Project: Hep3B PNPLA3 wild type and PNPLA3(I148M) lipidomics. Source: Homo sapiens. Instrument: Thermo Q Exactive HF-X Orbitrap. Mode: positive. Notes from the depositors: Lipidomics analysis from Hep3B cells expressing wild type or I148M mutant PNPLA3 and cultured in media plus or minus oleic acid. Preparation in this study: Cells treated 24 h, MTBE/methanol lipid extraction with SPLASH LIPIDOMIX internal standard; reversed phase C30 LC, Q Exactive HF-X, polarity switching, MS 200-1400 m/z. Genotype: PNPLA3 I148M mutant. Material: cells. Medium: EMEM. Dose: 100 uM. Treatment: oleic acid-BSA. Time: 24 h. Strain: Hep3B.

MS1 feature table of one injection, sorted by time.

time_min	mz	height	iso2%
22.15	1361.282	1.4e6	-
22.18	953.851	1.1e6	-
22.18	944.899	8.1e5	-
22.19	1090.974	2.2e6	37
22.19	969.901	1.0e6	-
22.19	786.712	6.9e5	-
22.19	732.549	5.7e5	-
22.19	691.639	5.3e5	-
22.21	419.316	3.9e6	-
22.21	338.342	1.4e6	-
22.21	998.912	9.1e5	-
22.22	918.884	4.2e6	18
22.22	1380.244	4.0e6	69
22.22	723.511	1.1e6	-
22.22	256.263	8.6e5	-
22.22	675.627	7.1e5	-
22.24	259.242	2.7e6	-
22.24	215.179	2.3e6	-
22.24	247.242	2.0e6	-
22.24	233.226	1.4e6	-
22.24	219.211	1.4e6	-
22.24	201.164	1.2e6	-
22.24	717.591	9.1e5	-
22.24	313.289	8.2e5	-
22.24	738.709	7.1e5	-
22.24	205.195	7.0e5	-
22.24	942.884	6.8e5	-
22.24	1432.328	5.7e5	-
22.24	207.211	5.7e5	-
22.25	1047.983	7.2e6	33
22.25	1358.271	4.1e6	56
22.25	243.211	3.6e6	-
22.25	257.226	3.6e6	-
22.25	287.273	2.6e6	-
22.25	229.195	2.2e6	-
22.25	752.691	1.9e6	21
22.25	273.257	1.6e6	-
22.25	679.637	1.5e6	-
22.25	371.435	1.5e6	-
22.25	203.179	1.4e6	-
22.25	367.284	1.2e6	-
22.25	217.195	1.2e6	-
22.25	261.258	1.0e6	-
22.25	245.226	8.8e5	-
22.25	1390.323	7.8e5	-
22.25	739.574	7.6e5	-
22.25	740.706	6.7e5	-
22.25	1396.228	6.4e5	67
22.25	221.226	6.0e5	-
22.25	1360.503	5.7e5	-
22.25	299.273	5.5e5	-
22.25	665.460	5.5e5	-
22.27	725.688	2.1e6	-
22.27	619.602	2.0e6	-
22.27	680.480	1.6e6	-
22.27	1005.858	1.0e6	-
22.28	892.869	6.2e6	25
22.28	722.681	5.4e6	25
22.28	1401.313	5.4e6	69
22.28	1693.575	1.5e6	78
22.28	496.421	7.9e5	-
22.28	1431.332	7.4e5	-
22.28	1024.462	6.5e5	-
22.28	1005.554	6.1e5	-
22.30	922.879	7.4e6	22
22.30	1064.957	4.1e6	34
22.30	1035.872	2.0e6	-
22.30	1036.926	1.8e6	-
22.30	1667.559	9.0e5	61
22.30	1057.992	6.2e5	-
22.30	1055.970	5.7e5	-
22.31	1019.897	6.5e6	26
22.31	1041.957	5.4e6	31
22.31	1038.941	4.7e6	-
22.31	1070.969	2.9e6	33
22.31	715.661	2.2e6	-
22.31	1453.345	1.5e6	69
22.31	512.416	9.0e5	-
22.31	753.653	6.4e5	-
22.31	1720.590	5.6e5	-
22.33	1040.955	3.6e6	-
22.33	866.853	2.6e6	20
22.33	593.587	1.5e6	-
22.33	605.550	6.3e5	-
22.33	990.026	5.6e5	-
22.34	1349.282	3.3e6	58
22.34	795.642	8.8e5	-
22.34	1531.388	7.9e5	-
22.36	779.668	2.0e6	-
22.36	313.143	1.5e6	-
22.36	970.857	9.5e5	-
22.36	285.242	8.0e5	-
22.36	424.363	6.1e5	-
22.36	661.614	5.8e5	-
22.36	727.673	5.4e5	-
22.36	1432.280	5.3e5	-
22.36	298.274	5.3e5	-
22.37	1306.239	5.4e6	50
22.37	746.659	3.6e6	-
22.37	243.211	1.9e6	-
22.37	257.226	1.9e6	-
22.37	287.273	1.3e6	-
22.37	215.180	1.2e6	-
22.37	259.242	1.2e6	-
22.37	658.510	1.1e6	-
22.37	273.185	1.1e6	-
22.37	1021.964	1.1e6	-
22.37	556.442	9.1e5	-
22.37	875.790	8.1e5	-
22.37	878.813	7.9e5	-
22.37	848.770	7.5e5	-
22.37	1028.913	7.0e5	-
22.37	203.179	6.6e5	-
22.37	1026.943	5.8e5	-
22.37	219.761	5.8e5	-
22.37	261.258	5.4e5	-
22.39	800.728	4.5e6	22
22.39	1328.219	3.2e6	56
22.39	1980.841	1.4e6	-
22.39	391.284	1.4e6	-
22.39	219.650	7.7e5	-
22.39	743.678	7.5e5	-
22.39	737.696	6.6e5	-
22.39	1345.200	5.9e5	-
22.39	219.538	5.1e5	-
22.40	571.461	5.6e5	-
22.42	1012.926	4.8e6	-
22.42	1009.856	2.8e6	40
22.42	603.535	2.0e6	-
22.42	383.367	1.7e6	-
22.42	1363.297	1.7e6	63
22.42	1641.544	1.2e6	101
22.42	1647.502	6.8e5	-
22.43	1044.953	4.3e6	32
22.43	689.644	3.3e6	19
22.43	1030.969	1.4e6	-
22.43	1092.990	1.1e6	-
22.43	932.901	9.8e5	-
22.43	1960.825	7.4e5	-
22.43	979.900	6.4e5	-
22.43	1615.527	6.3e5	71
22.43	998.083	5.4e5	-
22.45	577.519	1.6e6	-
22.45	1933.807	9.2e5	93
22.45	211.133	8.0e5	-
22.46	1018.937	4.8e6	31
22.46	663.630	1.7e6	-
22.46	1907.789	6.8e5	104
22.46	954.235	5.8e5	-
22.46	971.707	5.6e5	-
22.48	1028.961	3.3e6	-
22.49	906.885	1.1e6	20
22.49	1377.313	9.2e5	-
22.49	1404.331	6.8e5	-
22.51	941.852	3.7e6	27
22.51	992.922	1.9e6	-
22.51	957.825	1.2e6	24
22.51	710.681	9.7e5	-
22.51	551.504	7.0e5	-
22.52	826.744	4.4e6	20
22.52	985.881	1.8e6	-
22.54	760.690	7.6e5	-
22.54	880.872	5.2e5	-
22.54	972.932	5.2e5	-
22.55	1172.959	7.4e5	34
22.57	1067.979	9.0e5	-
22.57	996.932	5.2e5	-
22.60	1283.070	1.3e6	47
22.62	998.892	1.4e6	49
22.62	1007.901	7.9e5	33
22.65	703.654	7.1e5	-
22.65	761.696	5.6e5	-
22.66	946.917	5.7e6	28
22.66	750.713	2.5e6	-
22.66	981.884	8.4e5	-
22.66	1483.391	7.4e5	77
22.66	1069.989	7.1e5	32
22.66	1417.345	5.3e5	-
22.68	1047.930	1.1e6	-
22.70	647.634	1.9e6	-
22.70	1263.188	1.5e6	47
22.71	920.901	7.2e6	24
22.71	925.856	6.4e5	-
22.73	950.912	5.2e6	24
22.73	1092.989	5.2e5	-
22.76	1212.990	1.7e6	42
22.76	1076.015	1.7e6	-
22.76	780.723	1.4e6	19
22.76	1414.333	1.1e6	60
22.76	257.226	8.8e5	-
22.76	403.233	6.6e5	-
22.76	1452.290	5.9e5	55
22.76	745.627	5.8e5	-
22.77	1436.310	3.0e6	62
22.77	894.885	2.7e6	20
22.77	1077.018	1.9e6	-
22.77	730.657	1.6e6	-
22.77	621.620	1.5e6	-
22.77	287.273	9.1e5	-
22.77	243.211	9.0e5	-
